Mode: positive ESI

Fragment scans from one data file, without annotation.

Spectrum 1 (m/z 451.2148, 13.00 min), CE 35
m/z 393.198 <100>.

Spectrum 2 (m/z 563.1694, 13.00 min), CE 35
m/z 296.082 <7>; 327.101 <2>; 327.126 <4>; 387.151 <100>; 387.176 <5>; 532.150 <12>; 533.153 <4>.

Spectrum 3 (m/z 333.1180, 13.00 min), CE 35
m/z 157.089 <100>; 158.092 <4>; 255.166 <4>; 273.083 <3>; 275.118 <3>; 305.042 <3>; 316.130 <3>.

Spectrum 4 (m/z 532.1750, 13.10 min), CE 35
m/z 221.098 <4>; 221.112 <10>; 222.116 <4>; 247.129 <2>; 269.063 <17>; 269.081 <35>; 270.085 <3>; 295.099 <2>; 308.185 <71>; 309.165 <5>; 309.188 <10>; 338.143 <2>; 357.129 <16>; 357.158 <29>; 484.153 <2>; 484.182 <100>; 485.185 <16>; 485.231 <26>; 514.185 <2>.

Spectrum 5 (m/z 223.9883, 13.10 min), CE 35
m/z 114.066 <18>; 153.018 <7>; 163.075 <6>; 177.055 <6>; 177.091 <8>; 177.102 <7>; 178.086 <8>; 178.097 <8>; 178.122 <9>; 179.105 <4>; 181.043 <14>; 182.962 <94>; 182.996 <5>; 183.963 <4>; 196.076 <7>; 196.097 <10>; 196.108 <8>; 197.997 <15>; 199.064 <5>; 199.977 <5>; 199.997 <9>; 200.972 <95>; 201.014 <100>; 201.973 <8>; 205.050 <6>; 205.086 <27>; 205.097 <8>; 205.123 <12>; 205.159 <5>; 206.012 <5>; 206.081 <20>; 206.102 <10>; 206.117 <18>; 206.154 <11>; 207.101 <6>; 207.113 <9>.

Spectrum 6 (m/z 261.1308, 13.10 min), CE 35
m/z 184.039 <37>; 188.118 <6>; 201.985 <5>; 202.050 <10>; 215.069 <9>; 215.106 <7>; 215.118 <6>; 216.102 <7>; 216.113 <33>; 217.018 <16>; 217.117 <8>; 219.102 <6>; 219.898 <35>; 219.957 <15>; 219.995 <10>; 220.977 <33>; 233.081 <7>; 234.112 <7>; 237.071 <20>; 237.908 <42>; 237.967 <8>; 238.016 <10>; 238.074 <8>; 238.987 <20>; 239.022 <8>; 239.059 <6>; 239.095 <11>; 242.139 <12>; 243.013 <9>; 243.064 <10>; 243.101 <44>; 243.114 <14>; 243.137 <18>; 243.992 <14>; 244.095 <100>; 244.133 <8>.

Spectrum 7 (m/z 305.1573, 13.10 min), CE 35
m/z 122.027 <6>; 130.065 <23>; 130.086 <22>; 131.068 <7>; 137.060 <7>; 145.068 <94>; 158.060 <9>; 172.076 <16>; 173.082 <4>; 199.096 <10>; 217.132 <5>; 225.013 <7>; 226.107 <5>; 247.100 <91>; 259.086 <6>; 259.111 <12>; 260.089 <6>; 261.132 <6>; 276.897 <12>; 281.875 <14>; 282.018 <12>; 283.011 <20>; 283.086 <8>; 286.120 <5>; 287.086 <7>; 287.102 <18>; 287.127 <13>; 287.165 <9>; 287.201 <6>; 288.085 <87>; 288.106 <7>; 288.124 <18>; 288.159 <3>; 289.038 <100>; 301.096 <3>; 305.157 <26>.

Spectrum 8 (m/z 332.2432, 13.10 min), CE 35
m/z 107.087 <4>; 135.119 <32>; 136.122 <2>; 141.130 <3>; 142.132 <2>; 144.104 <7>; 153.130 <100>; 154.134 <6>; 157.052 <4>; 157.089 <4>; 169.126 <5>; 170.129 <7>; 171.141 <20>; 253.026 <3>; 256.152 <19>; 256.169 <40>; 260.016 <4>; 272.146 <4>; 272.165 <7>; 273.031 <4>; 273.048 <5>; 273.064 <9>; 273.083 <18>; 273.177 <4>; 278.027 <4>; 291.060 <5>; 291.093 <3>; 299.980 <6>; 309.011 <4>; 314.071 <4>; 314.094 <8>.

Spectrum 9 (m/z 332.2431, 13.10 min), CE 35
m/z 135.119 <14>; 144.104 <3>; 153.130 <40>; 154.133 <3>; 171.141 <4>; 212.095 <3>; 254.084 <5>; 255.091 <3>; 255.149 <100>; 256.087 <5>; 256.152 <2>; 256.169 <5>; 270.083 <2>; 270.103 <2>; 271.068 <6>; 271.087 <14>; 273.177 <2>.

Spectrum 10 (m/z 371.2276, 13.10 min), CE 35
m/z 103.076 <3>; 133.088 <50>; 147.104 <6>; 177.057 <5>; 177.115 <33>; 178.230 <2>; 195.058 <34>; 195.069 <87>; 195.092 <16>; 195.103 <44>; 195.128 <5>; 195.140 <7>; 196.072 <7>; 221.130 <5>; 221.143 <12>; 235.122 <4>; 265.154 <6>; 265.172 <11>; 283.163 <12>; 283.183 <22>; 309.178 <6>; 309.200 <11>; 311.089 <5>; 324.983 <5>; 327.187 <15>; 327.212 <27>; 353.228 <7>; 355.146 <11>; 355.166 <30>; 355.180 <64>; 355.208 <100>.

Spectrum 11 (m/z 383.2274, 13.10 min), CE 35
m/z 103.076 <10>; 131.072 <54>; 133.088 <100>; 147.104 <22>; 163.099 <13>; 175.100 <93>; 177.115 <42>; 207.057 <17>; 207.070 <40>; 207.091 <10>; 207.104 <28>; 207.115 <25>; 207.127 <57>; 209.130 <14>; 209.143 <34>; 219.114 <19>; 219.128 <46>; 221.130 <16>; 221.143 <41>; 251.139 <14>; 251.155 <29>; 253.154 <25>; 253.171 <50>; 265.153 <13>; 265.171 <25>; 276.989 <10>; 295.162 <41>; 295.183 <79>; 297.178 <32>; 297.199 <61>; 307.184 <9>; 309.177 <18>; 309.200 <35>; 339.186 <27>; 339.212 <49>; 353.228 <14>.

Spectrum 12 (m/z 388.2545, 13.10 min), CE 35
m/z 195.101 <2>; 212.032 <4>; 212.128 <3>; 213.053 <2>; 213.066 <2>; 213.091 <11>; 213.112 <4>; 307.927 <4>; 308.922 <2>; 329.091 <4>; 370.131 <4>; 370.166 <3>; 371.125 <2>; 371.228 <100>; 372.231 <14>.

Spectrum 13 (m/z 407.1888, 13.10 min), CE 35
m/z 349.100 <100>; 350.046 <14>.

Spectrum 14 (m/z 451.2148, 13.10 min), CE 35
m/z 393.151 <100>; 394.067 <3>; 394.137 <3>.

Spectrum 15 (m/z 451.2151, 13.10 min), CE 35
m/z 393.144 <100>; 394.077 <3>; 394.189 <3>.

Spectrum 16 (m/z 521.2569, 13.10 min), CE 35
m/z 178.032 <2>; 314.085 <1>; 344.221 <1>; 344.994 <1>; 345.094 <2>; 345.127 <11>; 345.151 <32>; 345.203 <1>; 346.122 <22>; 346.157 <3>; 346.237 <1>; 374.090 <1>; 440.978 <2>; 442.081 <1>; 486.223 <2>; 504.234 <26>; 521.256 <100>.

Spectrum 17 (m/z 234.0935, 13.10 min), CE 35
m/z 139.051 <4>; 152.059 <3>; 161.065 <20>; 174.072 <7>; 181.062 <6>; 183.078 <65>; 190.067 <3>; 196.086 <14>; 203.075 <14>; 205.091 <100>; 206.094 <2>; 212.081 <15>; 225.088 <5>.

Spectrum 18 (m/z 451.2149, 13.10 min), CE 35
m/z 393.224 <100>; 393.250 <5>.

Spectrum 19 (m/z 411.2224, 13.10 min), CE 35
m/z 131.072 <17>; 133.088 <100>; 147.068 <42>; 163.099 <13>; 175.100 <20>; 177.115 <38>; 191.084 <22>; 191.095 <56>; 207.115 <22>; 207.127 <52>; 219.128 <9>; 221.130 <12>; 221.143 <28>; 234.955 <12>; 234.970 <27>; 235.108 <55>; 235.123 <14>; 251.139 <16>; 251.155 <35>; 265.172 <13>; 279.132 <43>; 279.151 <60>; 295.162 <21>; 295.184 <40>; 309.177 <12>; 309.200 <22>; 323.156 <27>; 324.183 <11>; 339.186 <18>; 339.212 <31>; 367.179 <39>; 367.208 <67>; 383.241 <17>; 384.212 <11>; 384.244 <18>; 393.225 <9>.

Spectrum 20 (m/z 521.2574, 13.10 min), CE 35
m/z 344.995 <4>; 345.096 <6>; 345.131 <5>; 345.151 <2>; 345.181 <1>; 345.204 <1>; 346.128 <5>; 346.165 <4>; 363.005 <3>; 440.752 <1>; 503.270 <1>; 504.233 <2>; 521.257 <100>.

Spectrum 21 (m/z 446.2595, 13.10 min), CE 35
m/z 429.185 <100>; 430.135 <6>; 430.152 <6>.

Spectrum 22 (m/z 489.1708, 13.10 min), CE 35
m/z 167.011 <9>; 211.026 <15>; 211.039 <37>; 237.040 <8>; 237.056 <17>; 243.126 <11>; 253.051 <11>; 255.044 <30>; 255.067 <100>; 281.064 <35>; 281.084 <67>; 287.134 <10>; 287.155 <20>; 297.080 <9>; 299.074 <38>; 299.095 <71>; 325.088 <23>; 325.112 <43>; 343.097 <11>; 343.124 <20>; 385.137 <9>; 387.120 <14>; 388.124 <23>; 388.156 <37>; 429.211 <52>; 429.249 <81>; 433.183 <29>; 433.220 <45>; 445.156 <14>; 449.155 <12>; 449.196 <85>; 471.136 <50>; 471.179 <80>; 472.182 <11>; 473.198 <10>; 473.241 <16>.

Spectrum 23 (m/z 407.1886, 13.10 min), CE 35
m/z 349.167 <57>; 349.194 <100>; 349.216 <5>; 350.171 <3>; 350.198 <11>.

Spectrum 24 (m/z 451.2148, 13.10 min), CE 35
m/z 393.122 <100>.

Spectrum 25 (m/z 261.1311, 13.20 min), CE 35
m/z 182.076 <12>; 182.086 <12>; 201.106 <13>; 201.118 <13>; 215.100 <8>; 215.113 <11>; 216.107 <12>; 216.119 <10>; 224.157 <22>; 224.171 <24>; 233.088 <8>; 233.122 <9>; 234.027 <8>; 234.071 <19>; 234.086 <20>; 237.876 <11>; 237.888 <23>; 237.901 <100>; 237.916 <99>; 237.985 <10>; 237.999 <10>; 238.022 <10>; 242.167 <27>; 242.183 <27>; 243.057 <12>; 243.072 <13>; 243.094 <40>; 243.109 <33>; 243.130 <19>; 243.145 <12>; 244.089 <23>; 244.125 <14>; 255.899 <11>; 255.910 <48>; 255.928 <47>; 255.994 <8>.

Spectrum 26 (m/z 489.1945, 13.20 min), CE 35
m/z 313.069 <2>; 313.162 <100>; 313.197 <4>; 314.166 <11>; 447.742 <4>; 465.753 <4>; 466.860 <3>.

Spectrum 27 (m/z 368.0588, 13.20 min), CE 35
m/z 130.067 <5>; 176.074 <20>; 184.033 <7>; 184.043 <17>; 191.109 <4>; 193.124 <7>; 199.014 <4>; 199.026 <12>; 201.979 <3>; 201.990 <3>; 202.054 <6>; 217.023 <8>; 217.037 <20>; 261.947 <3>; 262.006 <25>; 263.008 <3>; 263.027 <9>; 264.043 <4>; 264.072 <4>; 280.016 <33>; 280.035 <67>; 290.090 <3>; 303.052 <3>; 308.013 <82>; 309.016 <7>; 309.039 <14>; 326.005 <11>; 326.022 <56>; 326.047 <100>; 327.026 <5>; 327.051 <10>; 328.003 <4>; 334.077 <4>; 334.102 <8>; 349.062 <3>; 349.138 <3>.

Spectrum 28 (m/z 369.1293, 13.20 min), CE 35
m/z 130.067 <55>; 147.119 <3>; 175.114 <4>; 176.064 <100>; 177.077 <16>; 193.077 <6>; 193.088 <15>; 193.113 <8>; 193.125 <23>; 194.031 <4>; 194.068 <5>; 199.014 <5>; 199.026 <12>; 211.137 <4>; 217.023 <8>; 217.037 <20>; 218.086 <5>; 239.976 <8>; 251.142 <4>; 290.059 <4>; 309.120 <5>; 311.067 <9>; 311.090 <15>; 329.077 <6>; 329.101 <11>; 334.077 <49>; 334.103 <85>; 335.081 <6>; 335.106 <12>; 346.011 <4>; 346.034 <5>; 351.002 <4>; 351.127 <9>; 351.154 <11>; 352.087 <12>; 352.114 <21>.

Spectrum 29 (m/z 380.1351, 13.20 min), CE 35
m/z 114.067 <100>; 115.071 <3>; 151.078 <3>; 169.089 <3>; 175.115 <5>; 187.100 <3>; 203.074 <3>; 204.106 <3>; 205.076 <7>; 205.088 <17>; 271.033 <4>; 275.098 <3>; 277.074 <3>; 277.094 <5>; 283.134 <3>; 289.045 <2>; 295.105 <2>; 303.094 <3>; 309.190 <3>; 318.041 <5>; 318.064 <9>; 321.085 <3>; 337.103 <3>; 337.129 <6>; 339.097 <4>; 362.028 <5>; 362.057 <8>; 362.109 <3>; 362.140 <5>; 362.173 <4>; 363.089 <2>; 363.118 <3>.

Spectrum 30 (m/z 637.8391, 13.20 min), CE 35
m/z 214.082 <4>; 246.145 <15>; 285.156 <4>; 313.151 <14>; 331.161 <9>; 345.213 <8>; 416.250 <6>; 426.235 <8>; 444.245 <17>; 445.248 <3>; 465.736 <12>; 466.237 <6>; 501.272 <6>; 501.314 <16>; 506.264 <13>; 506.765 <7>; 515.270 <65>; 515.771 <31>; 516.271 <4>; 540.733 <4>; 549.302 <5>; 557.813 <24>; 558.316 <14>; 559.272 <9>; 562.806 <35>; 563.307 <21>; 563.808 <4>; 571.812 <100>; 572.313 <52>; 572.816 <9>; 588.346 <23>; 589.349 <6>; 620.322 <6>; 620.820 <4>; 628.833 <17>; 629.328 <14>.

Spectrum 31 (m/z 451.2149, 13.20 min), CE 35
m/z 393.138 <100>.

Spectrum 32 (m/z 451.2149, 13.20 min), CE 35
m/z 393.224 <100>; 393.250 <5>.

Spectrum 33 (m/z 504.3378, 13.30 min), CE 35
m/z 310.176 <2>; 328.117 <4>; 328.153 <5>; 371.228 <2>; 415.253 <3>; 447.183 <20>; 459.280 <100>; 460.283 <12>; 486.224 <3>.

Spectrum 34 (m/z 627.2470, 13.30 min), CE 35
m/z 451.251 <100>; 452.045 <5>; 452.057 <4>.

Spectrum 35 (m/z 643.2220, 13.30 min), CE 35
m/z 467.080 <100>; 468.075 <14>.

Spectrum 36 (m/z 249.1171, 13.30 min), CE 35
m/z 161.069 <3>; 183.072 <5>; 183.083 <5>; 196.080 <2>; 196.091 <2>; 205.085 <3>; 205.097 <3>; 227.097 <98>; 227.111 <100>; 228.099 <2>; 228.114 <2>.

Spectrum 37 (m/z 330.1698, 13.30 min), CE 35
m/z 108.082 <4>; 109.103 <10>; 119.051 <3>; 127.114 <3>; 150.094 <10>; 168.105 <4>; 182.111 <100>; 183.114 <8>; 183.124 <5>; 269.179 <2>; 269.197 <5>; 270.966 <3>; 271.143 <3>; 271.162 <7>; 274.027 <3>; 274.046 <5>; 288.957 <8>; 288.977 <13>; 306.966 <4>; 307.000 <4>; 311.210 <2>; 314.143 <5>; 314.166 <10>; 314.668 <3>.

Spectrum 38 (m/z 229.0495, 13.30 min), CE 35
m/z 70.066 <3>; 129.073 <4>; 151.043 <4>; 157.069 <100>; 158.072 <7>; 182.032 <4>; 186.058 <17>; 186.068 <19>; 187.997 <15>; 188.007 <16>; 188.982 <4>; 188.992 <6>; 195.049 <4>; 197.054 <3>; 197.065 <3>; 201.049 <4>; 201.061 <6>; 201.085 <4>; 201.097 <8>; 202.013 <9>; 202.025 <10>; 205.024 <4>; 205.994 <4>; 206.006 <19>; 206.018 <19>; 206.991 <13>; 207.004 <17>; 207.018 <6>; 207.030 <4>; 210.081 <3>; 210.106 <4>; 211.082 <4>; 211.103 <5>; 211.140 <5>; 224.016 <5>; 224.030 <5>.

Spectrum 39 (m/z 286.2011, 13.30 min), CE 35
m/z 84.955 <26>; 227.076 <100>; 228.068 <2>.

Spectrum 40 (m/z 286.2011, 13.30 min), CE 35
m/z 85.014 <24>; 227.041 <100>; 228.043 <2>.
